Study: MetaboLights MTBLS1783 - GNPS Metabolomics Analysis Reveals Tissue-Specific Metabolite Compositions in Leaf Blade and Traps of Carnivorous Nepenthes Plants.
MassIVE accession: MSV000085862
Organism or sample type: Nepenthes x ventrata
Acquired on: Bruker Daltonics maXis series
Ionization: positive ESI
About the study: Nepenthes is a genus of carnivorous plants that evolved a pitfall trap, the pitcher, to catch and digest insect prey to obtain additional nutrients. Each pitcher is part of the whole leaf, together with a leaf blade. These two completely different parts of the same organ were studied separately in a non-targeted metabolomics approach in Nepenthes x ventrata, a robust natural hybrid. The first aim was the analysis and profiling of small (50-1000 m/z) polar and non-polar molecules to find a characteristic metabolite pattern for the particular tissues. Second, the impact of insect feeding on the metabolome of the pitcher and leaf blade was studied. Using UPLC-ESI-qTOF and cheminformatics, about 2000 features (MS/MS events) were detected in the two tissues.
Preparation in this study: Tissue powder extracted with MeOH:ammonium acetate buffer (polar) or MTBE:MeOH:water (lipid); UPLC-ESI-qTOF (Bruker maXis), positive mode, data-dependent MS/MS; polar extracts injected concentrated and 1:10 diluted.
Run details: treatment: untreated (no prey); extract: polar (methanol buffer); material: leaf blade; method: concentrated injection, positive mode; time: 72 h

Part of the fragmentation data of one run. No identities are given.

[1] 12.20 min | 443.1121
large, over 15%: [119.046, 291.065, 443.113]
small, up to 15%: [125.093, 137.061, 147.044, 149.060, 173.096, 179.029, 237.059, 263.071, 271.129, 279.065, 292.071]

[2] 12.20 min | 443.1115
large, over 15%: [123.045, 147.044, 263.068, 291.066, 443.115]
small, up to 15%: [91.055, 153.018, 220.926, 235.077, 237.053, 264.076, 279.064, 292.065, 321.069]

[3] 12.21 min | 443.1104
large, over 15%: [291.065, 292.071, 443.115]
small, up to 15%: [119.046, 123.045, 139.036, 153.017, 237.051, 250.069, 251.069, 262.159, 263.071, 278.056, 293.078]

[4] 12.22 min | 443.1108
large, over 15%: [123.042, 153.017, 291.066, 292.072, 443.110]
small, up to 15%: [69.905, 139.039, 147.045, 221.063, 263.072, 264.081, 277.045, 291.116, 293.075]

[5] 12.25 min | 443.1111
large, over 15%: [291.063, 292.072, 443.108]
small, up to 15%: [119.091, 123.040, 151.073, 153.018, 154.036, 189.050, 231.143, 263.074, 271.060, 303.070, 351.729]

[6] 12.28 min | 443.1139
large, over 15%: [123.043, 153.014, 263.072, 291.064, 443.119]
small, up to 15%: [133.032, 175.153, 219.077, 234.069, 269.225, 271.058, 293.073, 306.077, 322.079]

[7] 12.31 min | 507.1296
large, over 15%: [317.082, 344.103, 345.073, 346.076]
small, up to 15%: [243.080, 282.097, 287.069, 315.096, 318.084, 329.075, 343.122, 345.115, 416.091, 507.127]

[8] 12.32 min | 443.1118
large, over 15%: [291.064, 292.070, 443.117]
small, up to 15%: [91.053, 124.048, 147.045, 153.015, 165.054, 237.053, 251.069, 263.067, 265.083, 279.066, 331.056]

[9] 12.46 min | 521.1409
large, over 15%: [317.080, 359.092, 360.093]
small, up to 15%: [123.044, 178.966, 192.143, 316.082, 318.086, 319.088, 331.101, 343.095, 359.168, 439.170, 519.098]

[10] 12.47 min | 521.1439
large, over 15%: [317.081, 359.092]
small, up to 15%: [123.043, 216.109, 284.033, 316.068, 318.083, 319.045, 331.095, 339.025, 358.073, 358.970, 360.092, 519.100]

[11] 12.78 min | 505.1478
large, over 15%: [343.098, 344.099]
small, up to 15%: [85.030, 135.047, 181.084, 189.066, 191.068, 269.078, 303.077, 342.791, 345.102, 348.154, 365.044, 416.091]

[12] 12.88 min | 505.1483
large, over 15%: [343.099, 344.100]
small, up to 15%: [167.071, 174.126, 199.149, 273.091, 289.160, 315.098, 343.243, 345.073, 345.107, 346.102, 401.062, 503.225]

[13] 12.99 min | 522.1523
large, over 15%: [333.115, 359.094, 360.098, 361.099]
small, up to 15%: [91.053, 145.055, 232.140, 315.098, 317.076, 343.106, 346.083, 359.219, 361.152, 387.074]

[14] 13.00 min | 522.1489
large, over 15%: [360.098, 361.107]
small, up to 15%: [151.041, 157.086, 285.176, 305.050, 318.096, 331.060, 346.084, 347.062, 359.098, 360.220, 361.163, 362.109]

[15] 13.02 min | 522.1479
large, over 15%: [346.082, 359.092, 360.100, 361.103]
small, up to 15%: [67.055, 81.033, 165.015, 317.083, 318.085, 331.094, 333.110, 343.099, 362.110, 382.090]

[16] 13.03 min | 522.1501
large, over 15%: [359.089, 360.098, 361.105]
small, up to 15%: [163.037, 305.112, 314.102, 315.100, 331.094, 332.108, 333.112, 344.103, 346.081, 347.085, 362.110]

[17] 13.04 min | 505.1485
large, over 15%: [343.095, 344.099]
small, up to 15%: [163.037, 177.054, 300.075, 315.100, 327.245, 328.071, 343.133, 345.106, 347.087, 369.139, 383.049, 418.145]

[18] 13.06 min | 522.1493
large, over 15%: [343.100, 359.090, 360.099, 361.106]
small, up to 15%: [315.105, 317.085, 319.097, 332.098, 333.110, 344.103, 345.082, 346.081, 347.084, 362.109]

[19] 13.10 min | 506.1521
large, over 15%: [343.096, 344.102]
small, up to 15%: [135.046, 207.146, 218.196, 222.100, 229.089, 234.869, 293.080, 318.081, 345.098, 346.079, 491.161, 506.154]

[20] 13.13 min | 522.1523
large, over 15%: [346.084, 359.091, 360.101, 361.106]
small, up to 15%: [313.087, 317.081, 320.096, 331.102, 333.112, 334.120, 343.093, 345.067, 345.116, 362.109]

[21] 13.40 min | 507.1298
large, over 15%: [317.079, 345.075, 346.079]
small, up to 15%: [156.105, 201.953, 213.130, 318.076, 344.103, 344.135, 406.759, 430.067, 445.102, 457.237, 507.124]

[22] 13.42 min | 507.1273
large, over 15%: [317.080, 318.088, 344.105, 345.075, 346.083]
small, up to 15%: [111.042, 195.117, 319.088, 344.071, 345.125, 347.079, 366.337, 377.203, 445.094]

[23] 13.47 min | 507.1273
large, over 15%: [317.082, 345.075, 346.079]
small, up to 15%: [262.105, 318.082, 319.087, 343.092, 344.022, 344.102, 346.104, 347.089, 417.088, 505.122, 507.128]

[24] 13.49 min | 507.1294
large, over 15%: [317.082, 345.074, 345.107, 346.081]
small, up to 15%: [179.034, 185.058, 261.087, 301.089, 310.891, 318.086, 344.103, 344.142, 347.078, 365.120]

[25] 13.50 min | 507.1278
large, over 15%: [317.080, 345.074, 346.079]
small, up to 15%: [100.072, 113.060, 170.132, 192.071, 318.087, 319.097, 324.102, 343.102, 344.099, 373.941, 507.129]

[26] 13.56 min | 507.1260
large, over 15%: [317.080, 345.075, 346.079]
small, up to 15%: [71.049, 97.028, 113.061, 123.041, 145.051, 199.984, 318.083, 320.378, 344.099, 347.079, 507.126]

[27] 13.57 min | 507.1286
large, over 15%: [317.081, 345.075]
small, up to 15%: [91.039, 113.061, 219.868, 233.296, 244.107, 267.248, 318.084, 319.085, 344.100, 346.081, 347.084, 507.129]

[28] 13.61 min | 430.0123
large, over 15%: [231.979, 241.976, 242.979, 270.982, 430.016]
small, up to 15%: [151.073, 201.164, 214.988, 231.151, 232.987, 245.958, 246.966, 361.040, 402.018]

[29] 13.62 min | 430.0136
large, over 15%: [231.982, 232.990, 241.977, 242.981, 260.983, 270.980, 274.965, 374.024, 430.012]
small, up to 15%: [95.048, 214.972, 245.957, 261.996, 402.018]

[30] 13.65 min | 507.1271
large, over 15%: [317.081, 345.075, 346.078]
small, up to 15%: [69.034, 112.046, 113.057, 119.071, 302.784, 318.083, 319.087, 343.094, 344.105, 347.081, 507.133]

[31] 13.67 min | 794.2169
large, over 15%: [341.082, 342.089, 343.096, 437.105, 479.113, 480.114, 481.119, 631.155, 632.168, 633.172, 794.224]
small, up to 15%: [330.091, 491.117, 613.159]

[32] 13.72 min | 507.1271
large, over 15%: [317.080, 345.076, 346.080]
small, up to 15%: [318.082, 319.085, 343.066, 344.107, 345.142, 347.086, 361.071, 486.457, 507.126]

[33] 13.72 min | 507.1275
large, over 15%: [317.080, 345.075, 346.080]
small, up to 15%: [318.082, 319.092, 343.096, 344.107, 347.083, 491.091, 507.127]

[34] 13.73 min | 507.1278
large, over 15%: [317.081, 345.076, 346.079]
small, up to 15%: [318.083, 344.103, 347.080, 507.130]

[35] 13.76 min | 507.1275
large, over 15%: [317.080, 345.075, 346.078]
small, up to 15%: [318.085, 319.084, 343.096, 347.081, 507.127]

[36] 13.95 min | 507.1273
large, over 15%: [317.080, 344.103, 345.075, 345.107, 346.074]
small, up to 15%: [152.119, 173.041, 257.233, 294.263, 300.077, 312.267, 315.104, 318.080, 343.095]

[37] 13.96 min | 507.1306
large, over 15%: [317.081, 345.075]
small, up to 15%: [150.096, 163.036, 298.097, 317.160, 318.081, 343.096, 344.103, 346.086, 346.129, 347.089, 459.074]

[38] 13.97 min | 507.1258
large, over 15%: [317.080, 344.104, 345.074, 346.075]
small, up to 15%: [115.958, 312.078, 315.121, 318.085, 327.099, 330.098, 343.099, 345.137, 347.086, 385.109]

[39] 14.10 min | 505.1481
large, over 15%: [343.097, 344.103, 345.077]
small, up to 15%: [163.924, 185.099, 213.038, 249.164, 293.012, 317.082, 329.078, 346.073, 373.106, 416.089, 505.145]

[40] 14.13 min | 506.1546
large, over 15%: [317.082, 343.096, 344.105, 345.102]
small, up to 15%: [151.073, 163.110, 208.085, 219.137, 258.776, 315.100, 342.122, 345.081, 346.078, 346.104]

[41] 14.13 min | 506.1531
large, over 15%: [317.081, 343.090, 344.101, 345.076, 345.105]
small, up to 15%: [69.036, 87.903, 118.083, 207.106, 301.091, 316.099, 328.103, 343.848, 459.275]

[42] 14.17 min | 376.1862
large, over 15%: [119.049, 213.091, 361.165]
small, up to 15%: [120.052, 198.068, 209.095, 214.095, 215.114, 231.065, 257.093, 280.308, 287.123, 357.072, 362.162]

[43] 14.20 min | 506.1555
large, over 15%: [343.096, 344.102, 345.107]
small, up to 15%: [97.966, 101.019, 159.078, 209.117, 227.064, 299.099, 300.076, 330.090, 344.139, 345.070, 346.109]

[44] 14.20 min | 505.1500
large, over 15%: [343.097, 344.103, 345.076]
small, up to 15%: [107.040, 173.092, 181.050, 185.060, 301.094, 301.216, 315.095, 344.782, 345.107, 441.721, 505.153]

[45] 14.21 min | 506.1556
large, over 15%: [343.097, 344.104, 345.107]
small, up to 15%: [133.975, 300.057, 317.079, 329.078, 340.064, 341.117, 343.158, 345.072, 345.195, 346.077, 346.110]

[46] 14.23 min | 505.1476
large, over 15%: [343.096, 344.102, 345.110]
small, up to 15%: [76.932, 273.090, 299.806, 317.085, 329.083, 343.061, 345.074, 403.077, 421.261, 422.785, 505.152]

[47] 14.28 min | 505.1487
large, over 15%: [343.096, 344.103]
small, up to 15%: [69.035, 85.028, 301.085, 315.102, 328.349, 330.083, 343.155, 345.070, 345.107, 505.147]

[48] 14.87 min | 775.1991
large, over 15%: [461.103, 462.109, 613.159, 614.149, 623.160, 775.206]
small, up to 15%: [123.047, 330.078, 449.107, 460.086, 594.133, 612.197, 624.166, 625.160]

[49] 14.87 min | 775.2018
large, over 15%: [461.097, 462.102, 613.151, 614.147, 623.157, 775.202]
small, up to 15%: [417.041, 504.523, 594.141, 612.148, 613.059, 615.161, 624.146, 706.962]

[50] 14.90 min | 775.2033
large, over 15%: [461.101, 462.104, 613.145, 614.154, 623.153, 775.204]
small, up to 15%: [448.102, 460.101, 463.107, 612.133, 615.163, 624.156, 625.159, 626.156]

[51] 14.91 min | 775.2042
large, over 15%: [461.102, 462.104, 613.145, 614.155, 623.155, 775.203]
small, up to 15%: [413.415, 460.094, 461.181, 463.108, 463.148, 491.113, 612.146, 624.157]

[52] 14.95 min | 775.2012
large, over 15%: [461.101, 462.105, 613.149, 623.154, 624.159, 775.205]
small, up to 15%: [460.089, 461.151, 463.109, 593.107, 595.151, 612.147, 614.153, 625.165]

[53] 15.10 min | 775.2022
large, over 15%: [461.100, 462.109, 613.150, 623.155, 624.160, 775.199]
small, up to 15%: [184.058, 460.093, 462.204, 463.109, 490.114, 570.151, 612.146, 614.154]

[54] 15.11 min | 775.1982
large, over 15%: [461.103, 462.113, 613.150, 623.155, 624.156, 775.209]
small, up to 15%: [143.043, 301.972, 448.106, 461.309, 462.519, 503.120, 614.133, 614.170]

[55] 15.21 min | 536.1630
large, over 15%: [342.088, 343.094, 374.112, 375.119]
small, up to 15%: [86.098, 137.092, 226.070, 259.983, 293.038, 325.079, 344.089, 358.077, 371.654, 374.187]

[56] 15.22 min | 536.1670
large, over 15%: [342.087, 343.092, 373.107, 374.121]
small, up to 15%: [222.758, 226.869, 260.007, 342.129, 344.108, 358.078, 374.145, 375.088, 375.121, 376.081]

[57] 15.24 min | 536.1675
large, over 15%: [342.089, 343.088, 358.085, 374.116, 375.113]
small, up to 15%: [263.120, 301.122, 325.075, 335.063, 359.089, 373.101, 375.094, 376.078, 376.115]

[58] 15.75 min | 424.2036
large, over 15%: [131.104, 137.986, 153.127, 155.986, 170.865, 206.110, 235.078, 343.798, 353.769, 424.205]

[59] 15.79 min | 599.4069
large, over 15%: [107.086, 118.889, 119.087, 143.086, 145.102, 165.091, 185.133, 203.147, 211.146, 221.147, 507.347, 599.409]
small, up to 15%: [121.103, 275.176]

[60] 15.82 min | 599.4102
large, over 15%: [56.014, 57.070, 107.086, 131.083, 133.099, 151.074, 157.098, 165.091, 169.101, 170.107, 171.115, 194.107, 507.345, 599.408]

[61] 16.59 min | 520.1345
large, over 15%: [300.075, 358.085]
small, up to 15%: [71.014, 115.963, 145.051, 229.979, 302.081, 330.089, 356.070, 357.078, 358.145, 359.097, 360.087, 365.086]

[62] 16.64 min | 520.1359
large, over 15%: [329.080, 358.084, 359.086]
small, up to 15%: [69.031, 85.029, 97.026, 127.035, 300.080, 301.079, 328.069, 330.086, 356.066, 357.083, 360.081]

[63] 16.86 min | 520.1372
large, over 15%: [329.079, 358.084, 359.085]
small, up to 15%: [69.068, 122.082, 149.976, 176.168, 179.940, 184.073, 185.114, 280.045, 300.085, 339.101, 452.974]

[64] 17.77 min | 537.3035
large, over 15%: [537.302]
small, up to 15%: [122.083, 139.026, 203.049, 204.055, 261.186, 327.182, 355.220, 358.089, 358.878, 531.857]

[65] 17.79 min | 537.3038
large, over 15%: [537.303]
small, up to 15%: [113.059, 169.003, 185.040, 187.019, 221.087, 426.859, 437.252, 495.865, 506.241, 535.290]

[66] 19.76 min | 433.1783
large, over 15%: [119.084]
small, up to 15%: [82.075, 90.117, 117.067, 120.090, 133.087, 147.967, 151.073, 170.032, 193.114, 234.894, 261.890, 334.775, 408.963]

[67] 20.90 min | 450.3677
large, over 15%: [137.055, 147.151, 151.076, 432.355]
small, up to 15%: [45.032, 122.076, 123.081, 143.081, 154.121, 175.083, 177.059, 191.106, 313.275, 373.035]

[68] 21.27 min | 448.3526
large, over 15%: [151.074, 430.346, 448.350]
small, up to 15%: [94.076, 107.066, 144.007, 149.059, 150.072, 152.084, 167.069, 203.112, 213.981, 431.346, 431.371]

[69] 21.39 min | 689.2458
large, over 15%: [527.154, 528.159, 602.238, 629.224, 630.230, 631.224, 689.245]
small, up to 15%: [529.161, 571.218, 572.226, 587.221, 601.228, 615.210, 632.218]

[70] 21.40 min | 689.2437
large, over 15%: [527.154, 528.157, 571.225, 602.236, 629.226, 630.230, 631.230, 632.232, 689.246]
small, up to 15%: [428.181, 484.156, 543.225, 572.218, 615.201]

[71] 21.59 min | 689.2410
large, over 15%: [527.166, 528.161, 543.234, 571.224, 602.233, 629.223, 630.222, 631.226, 689.251]
small, up to 15%: [455.173, 549.483, 572.231, 615.207, 632.230]

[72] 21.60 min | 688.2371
large, over 15%: [527.158, 528.161, 602.231, 629.227, 630.228, 631.223, 688.232]
small, up to 15%: [483.165, 543.226, 549.481, 574.242, 601.237, 603.233, 632.238]

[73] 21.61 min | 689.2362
large, over 15%: [629.225, 630.229, 689.246]
small, up to 15%: [83.088, 517.197, 527.155, 529.150, 549.477, 573.222, 574.220, 574.253, 602.236, 615.220, 631.220]

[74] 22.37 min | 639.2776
large, over 15%: [493.223, 509.256, 537.238, 538.257, 565.259, 569.275, 597.274, 623.286, 639.285]
small, up to 15%: [192.107, 299.105, 491.212, 551.264, 578.261]

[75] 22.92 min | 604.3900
large, over 15%: [322.109, 447.213, 473.196, 473.229, 474.201, 478.233, 519.201, 519.241, 547.229, 579.261]
small, up to 15%: [134.059, 302.062, 446.212, 460.209]

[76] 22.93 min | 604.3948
large, over 15%: [322.105, 445.198, 446.213, 447.220, 473.195, 474.200, 475.214, 519.239, 547.236, 579.260, 604.402]
small, up to 15%: [433.204, 491.208, 531.214]

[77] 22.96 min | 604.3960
large, over 15%: [322.106, 473.192, 474.200, 505.228, 519.235, 547.233, 579.258, 604.398]
small, up to 15%: [433.193, 459.221, 475.213, 487.213, 491.204, 548.239]

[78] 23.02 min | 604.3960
large, over 15%: [322.104, 446.214, 447.219, 475.211, 491.199, 505.225, 519.240, 547.233, 579.254, 604.400]
small, up to 15%: [109.104, 473.191, 474.204, 548.234]

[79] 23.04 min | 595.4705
large, over 15%: [95.085, 100.975, 121.101, 134.106, 145.100, 175.147, 185.130, 595.476]
small, up to 15%: [89.059, 107.084, 119.084, 171.114, 387.283, 539.430]

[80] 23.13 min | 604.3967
large, over 15%: [322.107, 474.210, 519.237, 604.399]
small, up to 15%: [85.100, 137.062, 174.059, 188.072, 265.098, 296.232, 323.110, 547.226, 547.266, 602.452]

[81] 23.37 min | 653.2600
large, over 15%: [480.208, 493.213, 507.230, 537.253, 538.257, 551.232, 561.211, 566.252, 567.249, 653.266]
small, up to 15%: [434.206, 435.224, 505.217, 578.213]

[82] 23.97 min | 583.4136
large, over 15%: [105.070, 107.087, 109.100, 119.087, 151.075, 165.089, 185.129, 203.144, 221.157, 583.417]
small, up to 15%: [93.070, 95.086, 121.101, 237.172]

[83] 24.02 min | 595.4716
large, over 15%: [79.054, 93.070, 95.086, 109.101, 121.100, 595.474]
small, up to 15%: [67.054, 135.116, 145.099, 147.116, 171.117, 175.147, 187.147, 261.222]

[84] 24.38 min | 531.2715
large, over 15%: [119.085]
small, up to 15%: [83.086, 105.001, 105.068, 117.100, 120.090, 123.009, 123.042, 133.063, 181.099, 217.120, 409.291, 456.172, 531.276]

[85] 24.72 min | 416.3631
large, over 15%: [151.074]
small, up to 15%: [55.053, 69.071, 71.086, 95.087, 123.079, 140.984, 150.066, 152.079, 165.093, 177.091, 219.093, 251.081, 416.364]

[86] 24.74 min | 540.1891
large, over 15%: [123.043, 464.164, 464.669, 540.191]
small, up to 15%: [311.051, 335.056, 374.128, 381.142, 388.134, 389.133, 395.139, 397.136, 404.120, 465.178]

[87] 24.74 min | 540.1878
large, over 15%: [89.060, 327.208, 376.135, 388.125, 389.141, 396.145, 397.136, 398.136, 404.150, 464.165, 464.665, 497.231, 540.186]
small, up to 15%: [307.057]

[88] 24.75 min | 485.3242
large, over 15%: [203.032, 485.329]
small, up to 15%: [88.037, 109.102, 120.089, 141.054, 202.990, 204.037, 213.112, 263.199, 283.190, 314.853, 337.179, 345.715]

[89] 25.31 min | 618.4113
large, over 15%: [533.253, 561.249, 593.272, 618.415]
small, up to 15%: [81.069, 165.074, 336.122, 446.210, 447.216, 473.193, 474.205, 475.210, 487.215, 519.202]

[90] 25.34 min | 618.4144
large, over 15%: [475.213, 533.255, 561.251, 593.275, 618.417]
small, up to 15%: [445.206, 446.210, 447.218, 461.196, 473.200, 474.204, 487.214, 491.209, 501.233]

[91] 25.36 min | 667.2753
large, over 15%: [493.222, 575.224, 580.267, 581.271, 607.258, 667.276]
small, up to 15%: [494.227, 521.248, 552.266, 565.245, 566.246, 577.250, 579.260, 608.263]
